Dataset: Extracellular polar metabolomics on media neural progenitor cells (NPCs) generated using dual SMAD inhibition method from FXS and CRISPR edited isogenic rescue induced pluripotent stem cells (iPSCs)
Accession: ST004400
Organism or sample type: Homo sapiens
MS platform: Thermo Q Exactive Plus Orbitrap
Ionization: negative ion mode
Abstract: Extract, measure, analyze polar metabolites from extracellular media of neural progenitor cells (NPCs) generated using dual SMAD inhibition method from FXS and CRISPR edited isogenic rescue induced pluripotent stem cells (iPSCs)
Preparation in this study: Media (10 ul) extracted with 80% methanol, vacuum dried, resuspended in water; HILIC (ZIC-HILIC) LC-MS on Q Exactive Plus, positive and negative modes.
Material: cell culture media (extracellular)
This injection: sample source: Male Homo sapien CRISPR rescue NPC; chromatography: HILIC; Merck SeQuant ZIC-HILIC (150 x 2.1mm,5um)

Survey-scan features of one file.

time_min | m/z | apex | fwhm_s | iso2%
7.28 | 297.823 | 1.0e5 | 4 | -
7.28 | 221.842 | 8.7e4 | 5 | -
7.28 | 299.820 | 7.7e4 | 4 | -
7.28 | 260.980 | 6.7e4 | 10 | -
7.28 | 230.916 | 6.6e4 | 7 | -
7.28 | 335.797 | 5.5e4 | 4 | -
7.28 | 257.819 | 4.6e5 | 4 | -
7.28 | 255.822 | 3.9e5 | 5 | -
7.28 | 259.816 | 1.3e5 | 4 | -
7.28 | 315.834 | 6.3e4 | 6 | -
7.28 | 408.839 | 5.6e4 | 11 | -
7.30 | 254.882 | 6.4e5 | 11 | -
7.30 | 332.859 | 3.2e5 | 10 | 11
7.30 | 171.138 | 1.1e5 | 36 | -
7.30 | 168.835 | 1.0e5 | 10 | -
7.30 | 143.070 | 7.3e4 | 14 | -
7.30 | 258.982 | 5.5e4 | 10 | -
7.31 | 330.862 | 2.5e5 | 10 | -
7.33 | 167.835 | 1.5e5 | 14 | -
7.33 | 164.835 | 1.5e5 | 6 | -
7.33 | 142.040 | 1.3e5 | 23 | -
7.33 | 199.073 | 9.8e4 | 7 | -
7.33 | 182.824 | 8.8e4 | 7 | -
7.33 | 201.089 | 6.3e4 | 6 | -
7.35 | 252.884 | 5.8e5 | 11 | -
7.35 | 170.832 | 1.9e5 | 14 | -
7.35 | 203.056 | 1.4e5 | 24 | -
7.35 | 255.882 | 7.4e4 | 10 | -
7.35 | 258.837 | 5.9e4 | 7 | -
7.35 | 253.884 | 5.6e4 | 10 | -
7.35 | 311.045 | 6.9e4 | 13 | -
7.37 | 293.176 | 4.2e5 | 11 | -
7.37 | 239.003 | 2.5e5 | 6 | -
7.37 | 169.833 | 2.2e5 | 19 | -
7.37 | 155.910 | 1.8e5 | 9 | -
7.37 | 130.956 | 1.6e5 | 11 | -
7.37 | 232.901 | 9.6e4 | 9 | -
7.37 | 417.180 | 9.3e4 | 9 | 27
7.37 | 295.097 | 9.0e4 | 10 | -
7.37 | 257.939 | 8.7e4 | 24 | -
7.37 | 215.056 | 8.4e4 | 14 | -
7.37 | 329.153 | 7.2e4 | 6 | -
7.37 | 163.024 | 7.0e4 | 6 | -
7.37 | 228.064 | 5.4e4 | 13 | -
7.38 | 328.169 | 2.0e5 | 7 | 30
7.40 | 212.928 | 3.3e5 | 20 | -
7.40 | 260.998 | 2.7e5 | 7 | -
7.40 | 136.890 | 2.6e5 | 24 | -
7.40 | 262.996 | 2.5e5 | 7 | -
7.40 | 136.862 | 2.3e5 | 27 | -
7.40 | 170.023 | 2.2e5 | 9 | -
7.40 | 253.086 | 2.2e5 | 12 | -
7.40 | 136.876 | 2.0e5 | 14 | -
7.40 | 230.904 | 1.5e5 | 7 | -
7.40 | 157.907 | 1.3e5 | 7 | -
7.40 | 167.836 | 1.3e5 | 7 | -
7.40 | 338.895 | 9.1e4 | 13 | -
7.40 | 135.894 | 8.4e4 | 14 | -
7.40 | 251.105 | 7.9e4 | 30 | -
7.40 | 193.815 | 7.1e4 | 9 | -
7.40 | 255.063 | 5.8e4 | 7 | -
7.40 | 238.007 | 5.3e4 | 6 | -
7.40 | 316.981 | 6.3e4 | 7 | -
7.42 | 166.834 | 4.5e5 | 16 | -
7.42 | 378.152 | 3.7e5 | 9 | -
7.42 | 138.874 | 2.5e5 | 14 | -
7.42 | 168.831 | 1.7e5 | 16 | -
7.42 | 156.042 | 1.2e5 | 9 | -
7.42 | 171.831 | 1.1e5 | 26 | -
7.42 | 177.040 | 9.0e4 | 10 | -
7.42 | 140.871 | 8.9e4 | 9 | -
7.42 | 155.045 | 8.5e4 | 36 | -
7.43 | 336.899 | 5.4e5 | 13 | -
7.43 | 289.070 | 5.8e4 | 10 | -
7.45 | 276.932 | 6.6e5 | 11 | -
7.45 | 165.836 | 4.3e5 | 19 | -
7.45 | 311.912 | 2.9e5 | 13 | -
7.45 | 257.925 | 2.6e5 | 13 | -
7.45 | 362.027 | 2.0e5 | 14 | -
7.45 | 335.902 | 1.6e5 | 11 | -
7.45 | 94.982 | 1.2e5 | 13 | -
7.45 | 197.957 | 9.7e4 | 9 | -
7.45 | 371.009 | 9.3e4 | 12 | -
7.45 | 231.100 | 6.3e4 | 4 | -
7.45 | 302.018 | 5.6e4 | 10 | -
7.45 | 326.092 | 9.9e4 | 10 | -
7.45 | 278.929 | 7.5e4 | 11 | -
7.47 | 133.051 | 5.3e5 | 23 | -
7.47 | 163.839 | 4.4e5 | 19 | -
7.47 | 134.882 | 3.7e5 | 13 | -
7.47 | 329.923 | 2.9e5 | 12 | -
7.47 | 286.049 | 2.8e5 | 11 | -
7.47 | 259.921 | 1.7e5 | 11 | -
7.47 | 277.931 | 1.3e5 | 11 | -
7.47 | 365.889 | 1.2e5 | 10 | -
7.47 | 140.034 | 1.1e5 | 116 | -
7.47 | 234.929 | 1.0e5 | 11 | -
7.47 | 396.865 | 1.0e5 | 13 | -
7.47 | 315.905 | 9.5e4 | 10 | -
7.47 | 260.787 | 9.1e4 | 7 | -
7.47 | 149.035 | 8.1e4 | 6 | -
7.47 | 270.798 | 7.8e4 | 19 | -
7.47 | 389.019 | 7.1e4 | 11 | -
7.47 | 126.902 | 6.7e4 | 6 | -
7.47 | 161.841 | 6.5e4 | 13 | -
7.47 | 249.062 | 5.8e4 | 9 | -
7.47 | 475.111 | 5.5e4 | 11 | -
7.47 | 267.035 | 1.8e5 | 13 | -
7.47 | 275.935 | 1.6e5 | 13 | -
7.49 | 144.869 | 5.3e5 | 16 | -
7.49 | 146.866 | 5.1e5 | 14 | -
7.49 | 198.954 | 3.3e5 | 13 | -
7.49 | 207.068 | 2.4e5 | 13 | -
7.49 | 78.958 | 2.2e5 | 11 | -
7.49 | 311.902 | 1.5e5 | 9 | -
7.49 | 290.906 | 1.4e5 | 14 | -
7.49 | 152.883 | 1.4e5 | 19 | -
7.49 | 151.061 | 1.4e5 | 20 | -
7.49 | 140.045 | 1.4e5 | 14 | -
7.49 | 187.072 | 1.0e5 | 20 | -
7.49 | 134.071 | 9.8e4 | 9 | -
7.49 | 162.030 | 9.6e4 | 6 | -
7.49 | 249.024 | 9.5e4 | 10 | -
7.49 | 158.035 | 9.5e4 | 9 | -
7.49 | 204.088 | 9.2e4 | 6 | -
7.49 | 176.046 | 9.2e4 | 19 | -
7.49 | 155.035 | 7.9e4 | 6 | -
7.49 | 110.925 | 7.9e4 | 14 | -
7.49 | 220.083 | 6.8e4 | 9 | -
7.49 | 266.804 | 6.3e4 | 16 | -
7.50 | 248.054 | 2.2e5 | 17 | -
7.50 | 260.918 | 1.1e5 | 11 | -
7.50 | 293.891 | 1.0e5 | 10 | -
7.50 | 388.892 | 6.2e4 | 10 | 33
7.52 | 364.889 | 6.1e5 | 11 | -
7.52 | 287.912 | 5.8e5 | 13 | -
7.52 | 246.057 | 5.6e5 | 16 | -
7.52 | 292.892 | 5.0e5 | 10 | -
7.52 | 145.061 | 4.3e5 | 16 | -
7.52 | 370.869 | 3.5e5 | 7 | 14
7.52 | 289.909 | 2.9e5 | 13 | -
7.52 | 268.902 | 2.9e5 | 24 | -
7.52 | 366.886 | 2.8e5 | 10 | -
7.52 | 148.863 | 1.9e5 | 13 | -
7.52 | 196.064 | 1.7e5 | 10 | -
7.52 | 441.000 | 1.4e5 | 11 | -
7.52 | 348.888 | 1.3e5 | 10 | -
7.52 | 295.050 | 1.3e5 | 19 | -
7.52 | 346.879 | 1.3e5 | 10 | 63
7.52 | 223.027 | 1.2e5 | 13 | -
7.52 | 199.019 | 1.2e5 | 9 | -
7.52 | 303.070 | 1.2e5 | 15 | -
7.52 | 174.946 | 1.2e5 | 9 | -
7.52 | 484.880 | 1.1e5 | 9 | 16
7.52 | 442.867 | 1.0e5 | 7 | 45
7.52 | 252.942 | 9.8e4 | 11 | -
7.52 | 171.077 | 9.7e4 | 14 | -
7.52 | 379.136 | 9.5e4 | 9 | -
7.52 | 333.916 | 8.7e4 | 11 | -
7.52 | 294.888 | 7.1e4 | 11 | -
7.52 | 199.062 | 7.1e4 | 7 | -
7.52 | 301.099 | 6.2e4 | 11 | -
7.52 | 377.086 | 6.7e5 | 13 | 34
7.52 | 310.902 | 6.5e5 | 10 | -
7.52 | 234.921 | 4.3e5 | 13 | -
7.52 | 312.899 | 8.5e4 | 10 | -
7.52 | 430.836 | 6.2e4 | 9 | -
7.54 | 346.891 | 3.0e5 | 10 | -
7.54 | 318.096 | 2.7e5 | 10 | -
7.54 | 133.886 | 2.1e5 | 11 | -
7.54 | 176.057 | 1.3e5 | 13 | -
7.54 | 270.899 | 1.3e5 | 24 | -
7.54 | 268.801 | 1.2e5 | 16 | -
7.54 | 510.876 | 1.2e5 | 9 | 17
7.54 | 218.104 | 9.6e4 | 21 | -
7.54 | 170.046 | 8.5e4 | 14 | -
7.54 | 262.784 | 8.5e4 | 14 | -
7.54 | 195.051 | 7.2e4 | 10 | -
7.54 | 154.050 | 6.4e4 | 9 | -
7.57 | 71.012 | 3.9e5 | 7 | -
7.57 | 304.063 | 3.4e5 | 15 | -
7.57 | 82.945 | 2.3e5 | 50 | -
7.57 | 236.114 | 1.7e5 | 7 | -
7.57 | 279.039 | 1.1e5 | 16 | -
7.57 | 130.035 | 1.1e5 | 11 | -
7.57 | 121.032 | 1.0e5 | 10 | -
7.57 | 147.029 | 8.6e4 | 14 | -
7.57 | 187.097 | 8.1e4 | 20 | -
7.57 | 152.871 | 7.2e4 | 6 | -
7.57 | 264.781 | 6.6e4 | 16 | -
7.57 | 316.080 | 5.9e4 | 6 | -
7.57 | 271.057 | 5.9e4 | 16 | -
7.57 | 247.061 | 5.8e4 | 13 | -
7.57 | 235.921 | 5.5e4 | 11 | -
7.57 | 473.095 | 6.6e4 | 6 | -
7.59 | 133.049 | 6.5e5 | 19 | -
7.59 | 319.007 | 6.4e5 | 7 | 35
7.59 | 130.050 | 5.0e5 | 10 | -
7.59 | 129.031 | 4.9e5 | 27 | -
7.59 | 105.018 | 2.7e5 | 20 | -
7.59 | 197.022 | 2.6e5 | 14 | -
7.59 | 84.942 | 1.7e5 | 44 | -
7.59 | 282.034 | 1.5e5 | 7 | -
7.59 | 146.045 | 1.4e5 | 16 | -
7.59 | 295.026 | 1.1e5 | 14 | -
7.59 | 320.093 | 9.8e4 | 13 | -
7.59 | 206.103 | 9.3e4 | 7 | -
7.59 | 218.067 | 8.9e4 | 9 | -
7.59 | 143.047 | 8.9e4 | 10 | -
7.59 | 158.846 | 6.1e4 | 21 | -
7.59 | 250.093 | 6.3e5 | 8 | -
7.59 | 318.010 | 1.6e5 | 7 | -
7.59 | 464.861 | 5.7e4 | 11 | 33
7.61 | 128.932 | 3.9e5 | 37 | -
7.61 | 191.019 | 3.2e5 | 13 | -
7.61 | 164.835 | 2.9e5 | 9 | -
7.61 | 368.124 | 2.0e5 | 8 | -
7.61 | 371.136 | 1.8e5 | 13 | -
7.61 | 94.976 | 1.7e5 | 14 | -
7.61 | 236.077 | 1.7e5 | 10 | -
7.61 | 150.886 | 1.2e5 | 20 | -
7.61 | 338.063 | 1.2e5 | 9 | -
7.61 | 150.041 | 1.1e5 | 43 | -
7.61 | 132.041 | 8.4e4 | 11 | -
7.61 | 158.081 | 7.3e4 | 7 | -
7.61 | 102.018 | 7.1e4 | 11 | -
7.64 | 199.804 | 6.8e5 | 10 | -
7.64 | 201.801 | 1.7e5 | 10 | -
7.64 | 167.836 | 1.6e5 | 9 | -
7.64 | 345.080 | 8.1e4 | 11 | -
7.64 | 205.159 | 7.0e4 | 9 | -
7.66 | 74.023 | 5.0e5 | 16 | -
7.66 | 215.015 | 1.2e5 | 7 | -
7.66 | 172.035 | 1.0e5 | 13 | -
7.66 | 78.973 | 6.8e4 | 13 | -
7.68 | 73.028 | 6.3e5 | 17 | -
7.68 | 215.041 | 4.5e5 | 18 | -
7.68 | 275.000 | 4.3e5 | 9 | -
7.68 | 135.030 | 2.3e5 | 7 | -
7.68 | 94.976 | 1.9e5 | 7 | -
7.68 | 123.019 | 1.5e5 | 13 | -
7.68 | 215.134 | 1.5e5 | 7 | -
7.68 | 171.138 | 1.3e5 | 18 | -
7.68 | 96.055 | 1.1e5 | 7 | -
7.68 | 134.071 | 8.4e4 | 9 | -
7.68 | 215.067 | 8.0e4 | 6 | -
7.68 | 296.010 | 7.9e4 | 11 | -
7.68 | 180.077 | 7.3e4 | 7 | -
7.71 | 255.822 | 6.6e5 | 4 | -
7.71 | 257.819 | 6.3e5 | 4 | -
7.71 | 78.965 | 4.3e5 | 20 | -
7.71 | 259.816 | 2.0e5 | 4 | -
7.71 | 221.842 | 1.1e5 | 4 | -
7.71 | 89.036 | 1.0e5 | 9 | -
7.71 | 171.102 | 9.2e4 | 7 | -
7.71 | 305.918 | 7.4e4 | 6 | -
7.71 | 136.039 | 6.8e4 | 13 | -
7.71 | 253.827 | 6.4e4 | 4 | -
7.71 | 158.126 | 6.1e4 | 6 | -
7.71 | 239.023 | 3.7e5 | 11 | -
7.71 | 303.921 | 8.9e4 | 7 | -
7.71 | 256.989 | 7.3e4 | 11 | -
7.73 | 97.028 | 5.9e5 | 10 | -
7.73 | 217.018 | 2.0e5 | 11 | -
7.73 | 217.021 | 1.7e5 | 7 | -
7.73 | 276.997 | 1.6e5 | 8 | -
7.73 | 176.009 | 1.3e5 | 6 | -
7.73 | 146.024 | 1.1e5 | 20 | -
7.73 | 152.071 | 5.6e4 | 7 | -
7.73 | 247.023 | 5.6e4 | 6 | -
7.73 | 111.044 | 5.5e4 | 6 | -
7.73 | 297.004 | 5.5e4 | 7 | -
7.76 | 73.028 | 6.3e5 | 4 | -
7.76 | 257.033 | 2.1e5 | 7 | -
7.76 | 212.021 | 2.0e5 | 9 | -
7.76 | 185.111 | 9.1e4 | 17 | -
7.76 | 367.061 | 5.4e4 | 3 | -
7.76 | 370.987 | 9.0e4 | 10 | -
7.78 | 95.012 | 6.4e5 | 10 | -
7.78 | 382.075 | 2.7e5 | 11 | -
7.78 | 233.043 | 1.7e5 | 14 | -
7.78 | 215.047 | 1.7e5 | 9 | -
7.78 | 176.057 | 1.2e5 | 7 | -
7.78 | 199.061 | 9.5e4 | 6 | -
7.78 | 200.053 | 9.1e4 | 6 | -
7.78 | 167.057 | 7.6e4 | 27 | -
7.78 | 259.091 | 7.4e4 | 6 | -
7.78 | 235.040 | 5.9e4 | 10 | -
7.78 | 300.130 | 6.2e4 | 7 | -
7.80 | 120.056 | 5.0e5 | 6 | -
7.80 | 108.019 | 4.5e5 | 6 | -
7.80 | 135.029 | 2.2e5 | 13 | -
7.80 | 94.982 | 2.1e5 | 16 | -
7.80 | 94.003 | 2.0e5 | 9 | -
7.80 | 139.050 | 1.9e5 | 18 | -
7.80 | 120.019 | 1.8e5 | 4 | -
7.80 | 158.035 | 1.7e5 | 4 | -
7.80 | 150.030 | 1.6e5 | 6 | -
7.80 | 132.019 | 1.5e5 | 4 | -
7.80 | 196.062 | 1.5e5 | 10 | -
7.80 | 166.061 | 1.4e5 | 11 | -
7.80 | 164.082 | 1.4e5 | 17 | -
7.80 | 191.057 | 1.4e5 | 4 | -
7.80 | 241.084 | 1.3e5 | 6 | -
7.80 | 255.100 | 1.2e5 | 21 | -
7.80 | 215.013 | 1.0e5 | 11 | -
7.80 | 97.181 | 9.3e4 | 7 | -
7.80 | 217.040 | 8.8e4 | 9 | -
7.80 | 154.050 | 7.3e4 | 9 | -
7.80 | 92.973 | 7.1e4 | 7 | -
7.80 | 227.068 | 6.5e4 | 11 | -
7.80 | 236.052 | 6.4e4 | 4 | -
7.80 | 235.075 | 5.5e4 | 16 | -
7.81 | 295.103 | 1.2e5 | 9 | -
7.81 | 460.167 | 7.2e4 | 7 | -
7.81 | 496.179 | 6.9e4 | 13 | -
7.83 | 72.008 | 3.9e5 | 10 | -
7.83 | 154.053 | 2.5e5 | 13 | -
7.83 | 328.028 | 1.6e5 | 10 | -
7.83 | 144.066 | 1.2e5 | 17 | -
7.83 | 74.992 | 8.9e4 | 16 | -
7.83 | 127.002 | 8.3e4 | 6 | -
7.83 | 319.043 | 7.0e4 | 4 | -
7.83 | 266.151 | 6.5e4 | 24 | -
7.83 | 366.049 | 6.3e4 | 10 | -
7.83 | 373.128 | 5.4e4 | 9 | -
7.83 | 316.115 | 5.0e5 | 15 | -
7.83 | 292.016 | 8.6e4 | 11 | -
7.85 | 211.076 | 4.9e5 | 13 | -
7.85 | 262.093 | 1.4e5 | 16 | -
7.85 | 112.050 | 1.3e5 | 27 | -
7.85 | 340.070 | 6.6e4 | 13 | -
7.85 | 406.005 | 6.0e4 | 10 | -
7.87 | 196.072 | 6.7e5 | 14 | -
7.87 | 176.043 | 4.8e5 | 13 | -
7.87 | 135.011 | 1.7e5 | 28 | -
7.87 | 353.089 | 1.4e5 | 14 | -
7.87 | 306.100 | 1.2e5 | 10 | -
7.87 | 152.038 | 8.6e4 | 6 | -
7.87 | 395.096 | 7.5e4 | 13 | -
7.87 | 262.969 | 6.3e4 | 3 | -
7.87 | 248.065 | 5.9e4 | 13 | -
7.90 | 166.043 | 2.3e5 | 11 | -
7.90 | 412.103 | 1.4e5 | 16 | -
7.90 | 226.083 | 1.3e5 | 13 | -
7.90 | 122.071 | 1.2e5 | 10 | -
7.90 | 152.082 | 1.1e5 | 7 | -
7.90 | 365.052 | 1.1e5 | 14 | -
7.90 | 166.050 | 1.1e5 | 18 | -
7.90 | 103.998 | 9.7e4 | 9 | -
7.90 | 278.981 | 7.7e4 | 33 | -
7.90 | 376.082 | 1.8e5 | 12 | -
7.92 | 154.068 | 3.9e5 | 10 | -
7.92 | 394.092 | 1.5e5 | 16 | -
7.92 | 180.041 | 1.5e5 | 13 | -
7.92 | 205.159 | 1.2e5 | 24 | -
7.92 | 94.991 | 1.1e5 | 10 | -
7.92 | 138.019 | 1.1e5 | 73 | -
7.92 | 174.954 | 1.1e5 | 24 | -
7.92 | 246.099 | 9.2e4 | 20 | -
7.92 | 136.039 | 8.4e4 | 10 | -
7.92 | 258.047 | 5.4e4 | 13 | -
7.94 | 149.044 | 5.3e5 | 27 | -
7.94 | 217.082 | 4.7e5 | 21 | -
7.94 | 139.006 | 1.7e5 | 10 | -
7.94 | 182.056 | 1.6e5 | 10 | -
7.94 | 193.090 | 1.5e5 | 24 | -
7.94 | 280.979 | 1.4e5 | 12 | -
7.94 | 327.180 | 6.7e4 | 20 | -
7.95 | 238.083 | 8.1e4 | 13 | -
7.95 | 484.167 | 6.4e4 | 16 | -
7.95 | 367.074 | 5.6e4 | 7 | -
7.97 | 81.044 | 6.2e5 | 21 | -
7.97 | 175.062 | 5.8e5 | 6 | -
7.97 | 169.097 | 5.2e5 | 17 | -
7.97 | 144.056 | 4.4e5 | 7 | -
7.97 | 90.026 | 3.6e5 | 38 | -
7.97 | 202.072 | 3.5e5 | 16 | -
7.97 | 108.055 | 2.9e5 | 17 | -
7.97 | 146.071 | 2.6e5 | 7 | -
7.97 | 188.057 | 2.5e5 | 4 | -
7.97 | 204.088 | 2.2e5 | 6 | -
7.97 | 150.030 | 2.2e5 | 7 | -
7.97 | 228.089 | 2.2e5 | 6 | -
7.97 | 226.073 | 2.0e5 | 6 | -
7.97 | 152.046 | 2.0e5 | 4 | -
7.97 | 147.029 | 1.8e5 | 25 | -
7.97 | 243.100 | 1.8e5 | 9 | -
7.97 | 169.051 | 1.8e5 | 6 | -
7.97 | 178.061 | 1.7e5 | 7 | -
7.97 | 153.030 | 1.7e5 | 20 | -
7.97 | 227.104 | 1.4e5 | 6 | -
7.97 | 177.040 | 1.3e5 | 27 | -
7.97 | 113.034 | 1.3e5 | 10 | -
7.97 | 282.111 | 1.3e5 | 4 | -
7.97 | 224.094 | 1.3e5 | 7 | -
7.97 | 244.083 | 1.2e5 | 17 | -
7.97 | 251.105 | 1.2e5 | 11 | -
7.97 | 171.138 | 1.2e5 | 10 | -
7.97 | 190.062 | 1.2e5 | 10 | -
